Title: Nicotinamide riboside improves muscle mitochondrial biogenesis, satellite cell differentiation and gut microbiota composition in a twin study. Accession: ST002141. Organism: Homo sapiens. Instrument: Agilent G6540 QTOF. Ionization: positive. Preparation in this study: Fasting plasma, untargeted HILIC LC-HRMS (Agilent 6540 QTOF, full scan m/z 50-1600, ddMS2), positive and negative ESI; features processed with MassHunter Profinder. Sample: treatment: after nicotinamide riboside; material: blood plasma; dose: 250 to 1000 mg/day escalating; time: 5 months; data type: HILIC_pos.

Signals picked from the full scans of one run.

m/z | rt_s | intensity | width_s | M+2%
350.325 | 301 | 1.3e3 | 46 | -
284.294 | 301 | 9.3e2 | 35 | -
243.285 | 301 | 5.6e2 | 7 | -
355.284 | 301 | 4.2e2 | 11 | -
130.159 | 302 | 2.0e3 | 42 | -
382.378 | 302 | 1.3e3 | 12 | -
348.972 | 302 | 1.2e3 | 4 | -
270.957 | 302 | 1.2e3 | 6 | -
256.173 | 302 | 7.3e2 | 3 | -
538.982 | 302 | 5.7e2 | 4 | -
242.223 | 302 | 4.7e2 | 14 | -
593.017 | 302 | 2.0e3 | 3 | -
783.023 | 302 | 1.9e3 | 2 | -
280.986 | 302 | 1.9e3 | 5 | -
259.004 | 302 | 1.9e3 | 4 | -
178.086 | 302 | 1.8e3 | 2 | -
234.981 | 302 | 1.3e3 | 3 | -
336.310 | 302 | 6.8e2 | 11 | -
470.994 | 302 | 6.4e2 | 3 | -
333.300 | 302 | 5.9e2 | 6 | -
409.369 | 302 | 5.1e2 | 13 | -
396.038 | 303 | 8.1e2 | 3 | -
324.974 | 303 | 5.1e2 | 4 | -
199.129 | 303 | 4.4e2 | 6 | -
557.441 | 303 | 4.2e2 | 30 | -
326.991 | 304 | 1.0e3 | 4 | -
658.506 | 304 | 6.9e2 | 32 | -
222.110 | 304 | 6.4e2 | 5 | -
295.208 | 304 | 6.1e2 | 5 | -
309.226 | 304 | 5.3e2 | 12 | -
384.345 | 304 | 5.0e2 | 18 | -
370.956 | 304 | 4.9e2 | 4 | -
276.194 | 304 | 4.4e2 | 6 | -
241.154 | 304 | 1.7e3 | 9 | -
435.319 | 304 | 5.9e2 | 9 | -
311.312 | 304 | 5.5e2 | 6 | -
281.196 | 304 | 4.2e2 | 10 | -
180.049 | 305 | 1.3e3 | 4 | -
294.938 | 305 | 9.7e2 | 6 | -
571.457 | 305 | 6.4e2 | 12 | -
